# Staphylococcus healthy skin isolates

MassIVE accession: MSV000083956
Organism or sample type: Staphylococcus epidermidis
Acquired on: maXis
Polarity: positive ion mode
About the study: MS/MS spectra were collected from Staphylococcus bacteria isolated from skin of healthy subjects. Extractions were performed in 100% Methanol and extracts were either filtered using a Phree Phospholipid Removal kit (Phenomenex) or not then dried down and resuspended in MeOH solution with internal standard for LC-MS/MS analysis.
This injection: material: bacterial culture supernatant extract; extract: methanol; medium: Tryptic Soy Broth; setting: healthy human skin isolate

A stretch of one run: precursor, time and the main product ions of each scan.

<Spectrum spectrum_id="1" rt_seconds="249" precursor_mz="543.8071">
<Mz>116.0702 183.1419 211.1466 217.1298 218.0918 229.1573 233.1394 252.0749 255.1088 261.1423 286.1772 312.1596 358.1878 387.6812 392.1810 393.1809 425.2209 494.3042</Mz>
<RelativeIntensity>100 17 39 17 24 37 13 16 16 13 19 18 14 16 15 19 13 13</RelativeIntensity>
</Spectrum>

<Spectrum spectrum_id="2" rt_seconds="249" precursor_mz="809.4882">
<Mz>183.1384 211.1427 229.1510 230.1125 244.1399 245.1107 308.2004 326.2062 342.1858 360.1876 376.2257 473.2729 474.2815 475.2759 572.3457 671.4203 751.4432 809.4905</Mz>
<RelativeIntensity>5 15 9 9 6 14 7 7 13 8 7 100 30 6 10 6 5 6</RelativeIntensity>
</Spectrum>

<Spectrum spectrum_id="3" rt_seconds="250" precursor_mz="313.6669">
<Mz>116.0703 123.1194 160.0438 177.1059 178.0648 183.1447 189.0377 200.1606 201.1693 206.0517 255.1010 273.0157 273.1344 274.1335 295.2324 301.1300 302.0949 302.1335</Mz>
<RelativeIntensity>35 7 9 6 7 9 6 16 14 13 7 7 100 31 8 27 11 16</RelativeIntensity>
</Spectrum>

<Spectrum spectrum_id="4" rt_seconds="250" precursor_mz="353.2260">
<Mz>146.0605 188.1558 191.0642 225.1374 229.0538 243.1322 245.0987 279.1156 309.0619 316.0977 332.0849 338.1664 348.1174 351.2073 353.2281</Mz>
<RelativeIntensity>13 8 17 11 14 6 9 8 7 12 6 15 7 14 100</RelativeIntensity>
</Spectrum>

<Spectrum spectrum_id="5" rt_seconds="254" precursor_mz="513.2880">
<Mz>84.0511 116.0722 171.1496 199.0849 213.0516 215.1404 217.1335 227.1127 229.1691 245.1142 246.0888 246.1151 286.1778 342.1779 358.2122 361.1967 365.1790 399.2252</Mz>
<RelativeIntensity>23 25 27 22 33 38 63 38 43 100 24 35 37 35 40 23 25 24</RelativeIntensity>
</Spectrum>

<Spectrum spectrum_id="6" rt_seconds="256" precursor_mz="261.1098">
<Mz>98.0563 234.0896 240.0808 242.1681 259.1376 261.1078</Mz>
<RelativeIntensity>25 12 25 5 16 100</RelativeIntensity>
</Spectrum>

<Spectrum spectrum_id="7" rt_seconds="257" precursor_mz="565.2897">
<Mz>120.0813 215.1351 216.0970 221.0936 226.1126 229.1298 229.1589 230.1122 244.1305 261.1503 329.1812 344.1768 345.1894 355.1707 361.1831 405.2090 454.2395 455.2656</Mz>
<RelativeIntensity>17 15 13 33 19 13 40 100 15 14 14 32 14 17 15 15 15 20</RelativeIntensity>
</Spectrum>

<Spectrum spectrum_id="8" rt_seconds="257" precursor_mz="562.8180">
<Mz>118.0789 171.1464 193.0993 199.1404 200.1407 229.1200 229.1535 230.1105 230.1597 251.1365 326.2117 328.1694 344.1796 345.1899 385.1303 405.2029 454.7547 558.1379</Mz>
<RelativeIntensity>20 49 23 48 25 29 21 100 19 20 18 20 69 22 25 19 21 21</RelativeIntensity>
</Spectrum>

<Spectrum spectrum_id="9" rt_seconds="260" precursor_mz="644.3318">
<Mz>227.0914 227.1167 229.1527 230.1549 255.1147 263.1433 280.1476 283.1082 284.1056 340.1835 342.2304 360.1870 373.1626 380.1664 388.1881 416.1915 493.2390 644.3261</Mz>
<RelativeIntensity>10 13 100 18 45 13 12 38 13 20 15 12 12 21 14 10 19 36</RelativeIntensity>
</Spectrum>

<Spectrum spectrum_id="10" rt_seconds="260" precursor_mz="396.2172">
<Mz>112.0897 116.0435 178.0473 183.1422 211.1394 212.0672 229.1132 229.1543 230.1644 240.0363 249.1259 258.0621 264.1046 266.1237 294.1185 301.1481 325.1424 353.1316</Mz>
<RelativeIntensity>13 12 9 19 13 12 14 100 29 11 10 22 10 9 13 10 57 32</RelativeIntensity>
</Spectrum>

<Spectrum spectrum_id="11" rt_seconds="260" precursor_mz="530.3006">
<Mz>116.0585 116.0699 129.9999 131.0515 172.1129 183.1514 200.0351 207.1118 215.1349 229.1535 245.1343 263.1297 267.1193 280.1559 328.1414 380.1833 413.1840 417.2100</Mz>
<RelativeIntensity>17 19 15 14 19 14 15 16 16 100 18 17 17 15 16 18 15 19</RelativeIntensity>
</Spectrum>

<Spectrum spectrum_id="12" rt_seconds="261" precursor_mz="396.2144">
<Mz>102.0502 183.1424 187.1058 196.0552 207.0489 211.1433 229.1561 230.1476 231.1042 231.1432 242.0562 258.0623 279.2304 297.1494 325.1383 326.1389 336.1519 353.1100</Mz>
<RelativeIntensity>7 7 7 7 8 16 100 8 7 8 8 32 9 8 48 16 7 20</RelativeIntensity>
</Spectrum>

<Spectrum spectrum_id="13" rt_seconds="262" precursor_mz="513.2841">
<Mz>116.0662 171.1482 199.0638 199.1113 201.1637 229.1493 231.1129 240.0921 244.1243 245.1116 263.1396 326.1398 347.0401 374.1711 385.2151 386.9685 447.1571 479.2636</Mz>
<RelativeIntensity>17 43 16 19 21 60 16 23 23 100 18 20 19 20 17 16 23 21</RelativeIntensity>
</Spectrum>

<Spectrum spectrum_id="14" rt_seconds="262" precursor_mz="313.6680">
<Mz>116.0215 116.0714 117.0739 159.0641 183.1477 184.1494 188.0401 205.0747 206.0647 211.1453 229.1570 231.1162 259.1163 273.1328 274.1342 275.1319 301.1306 302.1293</Mz>
<RelativeIntensity>7 100 11 7 8 9 17 9 10 7 8 8 7 56 25 8 22 19</RelativeIntensity>
</Spectrum>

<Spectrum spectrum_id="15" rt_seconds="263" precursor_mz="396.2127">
<Mz>132.0981 194.1159 211.1358 229.1516 231.1213 231.1571 235.1022 236.1479 252.1447 255.0941 258.0593 294.9946 325.1486 353.1389 354.1493 376.0757 378.3076 379.1953</Mz>
<RelativeIntensity>13 13 20 100 10 9 9 19 12 7 10 7 23 24 11 11 9 16</RelativeIntensity>
</Spectrum>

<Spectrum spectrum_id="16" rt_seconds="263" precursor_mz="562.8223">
<Mz>118.0730 171.1487 199.1055 203.1043 215.1379 229.1527 230.1126 237.1275 245.1238 267.1149 274.1560 326.1532 342.1804 344.1782 345.1770 383.2225 427.2520 454.2149</Mz>
<RelativeIntensity>24 32 40 25 24 100 25 26 34 27 24 24 28 50 32 31 28 28</RelativeIntensity>
</Spectrum>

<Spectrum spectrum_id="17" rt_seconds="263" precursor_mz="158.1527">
<Mz>102.0923 158.1537</Mz>
<RelativeIntensity>6 100</RelativeIntensity>
</Spectrum>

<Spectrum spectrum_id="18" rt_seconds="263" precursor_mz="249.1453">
<Mz>139.0638 167.1333 175.1174 217.0957 222.1567 249.1456</Mz>
<RelativeIntensity>9 15 13 12 13 100</RelativeIntensity>
</Spectrum>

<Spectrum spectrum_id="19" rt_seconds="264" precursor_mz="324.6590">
<Mz>116.0747 167.0587 183.1544 185.0676 185.1638 195.0493 211.1536 212.1501 217.0675 244.1276 273.0959 273.1421 281.1533 285.2749 286.2823 298.1295 301.1328 302.9628</Mz>
<RelativeIntensity>40 49 38 100 43 50 37 30 33 30 42 76 31 35 35 32 63 36</RelativeIntensity>
</Spectrum>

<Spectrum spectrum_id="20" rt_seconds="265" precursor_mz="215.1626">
<Mz>95.0870 97.9857 105.0672 114.0908 151.1469 169.1572 191.0170 197.1488 215.1601</Mz>
<RelativeIntensity>10 10 8 9 9 11 8 9 100</RelativeIntensity>
</Spectrum>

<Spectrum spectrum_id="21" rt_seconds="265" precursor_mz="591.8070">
<Mz>116.0693 130.0509 169.0710 213.1570 215.1255 217.1266 229.1573 237.1120 244.1204 245.1112 268.1449 325.1940 342.1910 356.1976 383.2243 455.2707 520.0977 548.1719</Mz>
<RelativeIntensity>23 15 10 10 14 9 18 11 11 100 11 9 11 10 10 11 12 10</RelativeIntensity>
</Spectrum>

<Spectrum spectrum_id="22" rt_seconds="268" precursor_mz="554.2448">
<Mz>116.0708 132.0972 142.1191 196.0568 213.0590 214.9870 229.1573 235.1500 245.1360 263.1358 264.0742 264.1127 265.1102 271.1834 292.1052 293.1073 295.1840 326.2098</Mz>
<RelativeIntensity>11 12 11 12 17 14 19 11 18 13 11 96 18 11 100 19 11 18</RelativeIntensity>
</Spectrum>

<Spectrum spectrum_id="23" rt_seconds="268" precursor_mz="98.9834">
<Mz>98.9845 99.0646</Mz>
<RelativeIntensity>100 19</RelativeIntensity>
</Spectrum>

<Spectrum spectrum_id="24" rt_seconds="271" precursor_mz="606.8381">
<Mz>102.0517 149.0015 160.1125 165.0456 227.0988 230.1203 244.1306 278.1302 287.1893 306.1398 326.1670 327.1850 342.1772 344.1842 455.2639 583.3517 604.3018 605.2900</Mz>
<RelativeIntensity>17 16 32 18 25 16 21 17 34 17 29 16 21 100 18 28 23 17</RelativeIntensity>
</Spectrum>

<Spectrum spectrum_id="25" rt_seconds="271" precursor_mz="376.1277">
<Mz>106.0486 116.0676 167.0580 185.0693 190.1370 195.0668 213.0586 216.1280 219.1454 244.1625 246.0126 246.7834 258.0959 274.0893 283.1428 330.1148 331.1286 376.1261</Mz>
<RelativeIntensity>9 22 34 62 7 13 33 21 16 26 7 9 13 11 13 42 33 100</RelativeIntensity>
</Spectrum>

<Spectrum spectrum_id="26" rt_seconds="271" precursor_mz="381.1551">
<Mz>102.0501 105.0331 120.0793 146.0206 169.1011 214.8480 217.1285 230.1512 230.9057 231.1259 239.1389 273.1359 275.0408 289.1818 336.1460 337.0576 379.2064 381.1518</Mz>
<RelativeIntensity>3 14 3 3 4 4 4 3 4 11 3 3 3 5 3 3 3 100</RelativeIntensity>
</Spectrum>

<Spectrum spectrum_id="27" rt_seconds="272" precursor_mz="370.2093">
<Mz>132.1063 137.1292 160.0483 178.0620 183.1527 188.0450 206.0566 211.1401 229.1528 230.1585 242.1398 255.1207 273.1329 274.1077 274.1394 301.0898 301.1281 302.1365</Mz>
<RelativeIntensity>7 5 7 9 4 7 12 12 92 11 7 7 100 5 27 9 59 16</RelativeIntensity>
</Spectrum>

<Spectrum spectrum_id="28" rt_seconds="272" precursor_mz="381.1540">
<Mz>100.0401 105.0348 116.0728 160.0488 166.0921 173.0001 206.0546 219.0824 229.1249 231.1248 244.8988 262.0928 273.1106 273.1367 279.0735 296.1169 348.1808 381.1551</Mz>
<RelativeIntensity>10 28 12 15 15 10 10 8 21 12 8 12 8 13 10 8 22 100</RelativeIntensity>
</Spectrum>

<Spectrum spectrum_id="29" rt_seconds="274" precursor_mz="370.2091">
<Mz>129.0436 130.0663 160.0107 163.0756 178.0679 179.0676 183.1462 188.0797 206.0607 211.0698 211.1379 229.1526 273.1377 274.1404 289.2118 299.0736 301.1304 302.1317</Mz>
<RelativeIntensity>6 8 8 6 6 7 11 8 21 7 12 100 55 14 11 5 41 17</RelativeIntensity>
</Spectrum>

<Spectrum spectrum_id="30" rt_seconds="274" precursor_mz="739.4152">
<Mz>183.1484 211.1419 219.1112 229.1298 229.1517 230.0673 230.1615 236.1392 264.1334 265.1390 273.1337 301.1253 302.1300 344.1826 398.1676 399.1737 439.2947 511.2591</Mz>
<RelativeIntensity>12 18 34 24 39 12 15 37 51 13 76 100 16 38 23 13 45 43</RelativeIntensity>
</Spectrum>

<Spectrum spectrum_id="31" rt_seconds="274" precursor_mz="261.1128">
<Mz>157.1294 185.1286 198.1292 228.1922 237.1203 257.0676</Mz>
<RelativeIntensity>78 35 62 74 65 100</RelativeIntensity>
</Spectrum>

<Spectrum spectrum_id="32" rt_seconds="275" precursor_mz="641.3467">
<Mz>118.0882 197.1593 209.0841 215.1009 227.1056 229.1249 244.1331 245.1119 247.1331 279.1759 339.2023 342.1789 343.1810 344.1818 345.1855 356.1941 427.2542 454.2227</Mz>
<RelativeIntensity>7 7 7 9 23 14 7 10 8 9 7 23 11 100 9 14 10 10</RelativeIntensity>
</Spectrum>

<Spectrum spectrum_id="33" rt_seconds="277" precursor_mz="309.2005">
<Mz>130.0830 191.0966 191.1471 237.0989 245.1586 255.0755 265.0948 275.2077 291.1858 307.0482 309.2026</Mz>
<RelativeIntensity>60 100 65 90 63 78 90 57 48 68 27</RelativeIntensity>
</Spectrum>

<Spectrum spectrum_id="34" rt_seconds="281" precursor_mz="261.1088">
<Mz>129.0757 157.1260 188.1347 198.9522 207.1835 216.0461 243.1255 259.1554</Mz>
<RelativeIntensity>54 100 70 54 75 51 42 25</RelativeIntensity>
</Spectrum>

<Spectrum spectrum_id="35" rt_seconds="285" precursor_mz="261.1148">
<Mz>176.0699 193.9272 202.0519 219.1203 232.9458 233.1614 244.1391 261.1144</Mz>
<RelativeIntensity>17 17 10 13 24 23 16 100</RelativeIntensity>
</Spectrum>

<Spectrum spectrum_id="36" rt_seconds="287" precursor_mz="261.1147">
<Mz>146.0593 162.0026 172.0790 219.1111</Mz>
<RelativeIntensity>52 53 47 100</RelativeIntensity>
</Spectrum>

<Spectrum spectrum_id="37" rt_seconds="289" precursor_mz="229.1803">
<Mz>95.0841 109.0758 118.0386 135.1149 168.0462 172.1011 181.0975 183.1754 201.1058 201.1465</Mz>
<RelativeIntensity>79 67 62 97 62 76 100 62 15 18</RelativeIntensity>
</Spectrum>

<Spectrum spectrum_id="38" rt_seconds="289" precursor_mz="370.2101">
<Mz>183.1449 188.0486 206.0586 217.0783 229.1518 230.1574 231.1671 239.1456 241.0529 255.1142 259.1190 271.9357 273.1331 301.1282 302.1331 309.1940 313.0941 366.1889</Mz>
<RelativeIntensity>12 10 12 5 100 26 7 5 5 5 5 7 61 37 10 5 5 5</RelativeIntensity>
</Spectrum>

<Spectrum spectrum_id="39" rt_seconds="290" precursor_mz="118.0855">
<Mz>89.0612 100.1070 118.0867</Mz>
<RelativeIntensity>13 3 100</RelativeIntensity>
</Spectrum>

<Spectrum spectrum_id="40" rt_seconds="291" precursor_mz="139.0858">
<Mz>98.9810 109.0809 120.0483 121.0754 139.0837</Mz>
<RelativeIntensity>7 16 25 28 100</RelativeIntensity>
</Spectrum>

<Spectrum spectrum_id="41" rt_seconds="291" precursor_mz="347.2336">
<Mz>154.1562 174.1041 192.0292 200.1594 202.0970 212.0734 214.1057 229.1564 288.2668 303.0970 324.2361 345.1287</Mz>
<RelativeIntensity>6 10 6 100 8 10 10 13 6 7 8 9</RelativeIntensity>
</Spectrum>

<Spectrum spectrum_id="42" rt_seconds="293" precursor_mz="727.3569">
<Mz>183.1508 184.1504 211.1420 212.0959 261.0765 262.0834 307.0802 326.1703 326.2069 327.1819 327.2005 327.2242 341.3367 374.1597 375.1629 402.1583 403.1411 727.3591</Mz>
<RelativeIntensity>32 15 48 12 76 27 40 16 100 20 18 20 13 97 12 42 17 35</RelativeIntensity>
</Spectrum>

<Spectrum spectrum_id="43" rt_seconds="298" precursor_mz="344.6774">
<Mz>105.0299 116.0313 116.0692 133.9847 182.1476 222.0365 223.0621 224.1424 240.2254 250.0629 267.0807 268.0684 301.1875 311.0671 321.0678 335.0988 335.1508 336.1472</Mz>
<RelativeIntensity>13 15 77 14 11 10 8 11 8 31 7 88 10 8 8 8 100 36</RelativeIntensity>
</Spectrum>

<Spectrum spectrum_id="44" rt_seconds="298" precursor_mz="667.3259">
<Mz>129.0940 168.0636 185.0678 195.0501 201.1239 214.0639 229.1547 237.0834 264.0800 264.1122 265.1110 292.1082 293.1083 360.1485 360.1822 398.9703 413.2007 605.2532</Mz>
<RelativeIntensity>6 5 5 5 8 5 5 5 6 49 14 100 10 5 10 5 5 5</RelativeIntensity>
</Spectrum>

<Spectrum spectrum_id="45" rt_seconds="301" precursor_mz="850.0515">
<Mz>213.1417 229.9277 230.1046 238.8982 302.1450 374.1691 409.0065 426.0905 463.1300 472.2823 530.2349 543.9575 543.9794 675.9766 787.1619 807.9131 808.0075 850.0631</Mz>
<RelativeIntensity>15 15 15 13 14 14 14 16 15 14 13 15 19 21 14 17 100 26</RelativeIntensity>
</Spectrum>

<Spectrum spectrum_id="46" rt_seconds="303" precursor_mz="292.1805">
<Mz>120.0585 120.0810 127.1150 165.8990 166.0851 167.0781 246.1850</Mz>
<RelativeIntensity>3 32 4 3 100 7 4</RelativeIntensity>
</Spectrum>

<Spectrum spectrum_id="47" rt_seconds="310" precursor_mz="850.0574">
<Mz>215.1403 217.1311 244.0891 266.1781 278.9694 291.0393 320.9284 420.2036 422.1275 431.8860 444.1733 455.0121 465.0081 543.9529 608.5056 807.9360 808.0024 850.0548</Mz>
<RelativeIntensity>20 22 19 19 24 17 23 25 20 23 19 18 19 17 25 26 100 44</RelativeIntensity>
</Spectrum>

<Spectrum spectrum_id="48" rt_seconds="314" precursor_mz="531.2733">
<Mz>115.0458 118.0879 119.0837 120.0885 168.0842 229.1606 239.1608 247.1377 253.0742 255.0691 279.1826 302.1487 337.0272 411.1807 415.2114 437.1968 461.2605 531.2720</Mz>
<RelativeIntensity>8 7 100 24 9 15 8 8 9 8 9 13 8 10 9 11 7 20</RelativeIntensity>
</Spectrum>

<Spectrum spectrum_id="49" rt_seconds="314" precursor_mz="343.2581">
<Mz>96.0833 110.0658 130.0411 147.0700 198.1974 214.2269 251.1423 258.1667 291.2339 319.1375 325.2461 335.1073 341.2712</Mz>
<RelativeIntensity>100 64 79 69 72 69 49 76 46 32 44 51 47</RelativeIntensity>
</Spectrum>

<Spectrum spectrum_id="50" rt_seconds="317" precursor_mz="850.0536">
<Mz>175.9865 199.0875 215.9475 245.1122 247.1574 319.9549 337.2958 381.1637 432.2396 437.1911 455.0290 495.2108 504.1914 574.8278 675.9321 684.4200 807.9999 808.9937</Mz>
<RelativeIntensity>23 25 22 20 21 28 21 25 21 34 22 23 23 29 21 22 100 21</RelativeIntensity>
</Spectrum>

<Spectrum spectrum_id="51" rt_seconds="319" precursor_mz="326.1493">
<Mz>105.0672 185.0493 186.0745 195.0133 195.0373 198.1282 212.0797 213.0611 215.0449 241.1173 244.1098 244.1362 262.1304 267.2420 280.1413 285.2740 302.0606 326.1452</Mz>
<RelativeIntensity>8 14 6 7 8 6 8 16 6 7 6 10 5 7 47 18 10 100</RelativeIntensity>
</Spectrum>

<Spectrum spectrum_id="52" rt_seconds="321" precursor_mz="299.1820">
<Mz>121.1003 123.0798 173.1286 181.1514 239.2416 240.2460 252.0528 253.1765 257.2379 275.0536 279.1242 284.1642 297.2516 299.1819</Mz>
<RelativeIntensity>13 13 10 10 12 14 5 8 35 9 7 4 12 100</RelativeIntensity>
</Spectrum>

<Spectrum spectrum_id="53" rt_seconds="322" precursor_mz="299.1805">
<Mz>99.1144 103.0806 111.0793 121.0890 131.1046 149.1325 159.1128 172.9505 239.2341 241.0660 257.2354 258.2368 258.2650 275.2511 279.2206 281.0086 297.2320 299.1821</Mz>
<RelativeIntensity>16 20 20 9 23 17 16 9 18 8 21 8 17 12 18 16 12 100</RelativeIntensity>
</Spectrum>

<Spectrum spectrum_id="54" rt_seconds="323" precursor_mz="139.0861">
<Mz>98.9829 110.0694 121.0555 121.0746 122.0697 129.9730 139.0845</Mz>
<RelativeIntensity>27 14 15 14 16 12 100</RelativeIntensity>
</Spectrum>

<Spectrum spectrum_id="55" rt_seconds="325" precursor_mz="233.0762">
<Mz>161.8958</Mz>
<RelativeIntensity>100</RelativeIntensity>
</Spectrum>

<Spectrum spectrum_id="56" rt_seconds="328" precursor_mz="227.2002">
<Mz>96.0917 109.1000 110.1113 111.1186 125.0924 149.0595 153.0899 155.0660 159.0909 168.9945 181.0568 181.1002 185.9185 191.1714 209.1051 209.1927</Mz>
<RelativeIntensity>53 100 40 53 53 89 52 53 34 61 39 43 54 85 25 25</RelativeIntensity>
</Spectrum>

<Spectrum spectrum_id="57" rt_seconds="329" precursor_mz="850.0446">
<Mz>185.1336 210.9026 218.1111 232.9799 247.9295 297.9254 360.7979 365.2419 437.1844 437.2082 440.2336 451.9658 452.9440 583.9791 682.2880 754.2838 808.0125 840.7621</Mz>
<RelativeIntensity>17 15 18 24 15 15 20 27 15 21 17 19 18 16 15 16 100 17</RelativeIntensity>
</Spectrum>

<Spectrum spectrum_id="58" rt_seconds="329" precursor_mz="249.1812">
<Mz>85.0661 135.8771 249.1781</Mz>
<RelativeIntensity>12 3 100</RelativeIntensity>
</Spectrum>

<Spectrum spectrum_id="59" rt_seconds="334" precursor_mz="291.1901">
<Mz>110.0732 123.0426 184.1105 223.1432 289.1585</Mz>
<RelativeIntensity>100 67 52 76 31</RelativeIntensity>
</Spectrum>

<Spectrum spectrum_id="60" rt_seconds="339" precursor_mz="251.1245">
<Mz>141.0821 157.0723 191.0681 193.1242 223.2063 247.1035 247.1255 251.1254</Mz>
<RelativeIntensity>14 23 15 4 4 19 13 100</RelativeIntensity>
</Spectrum>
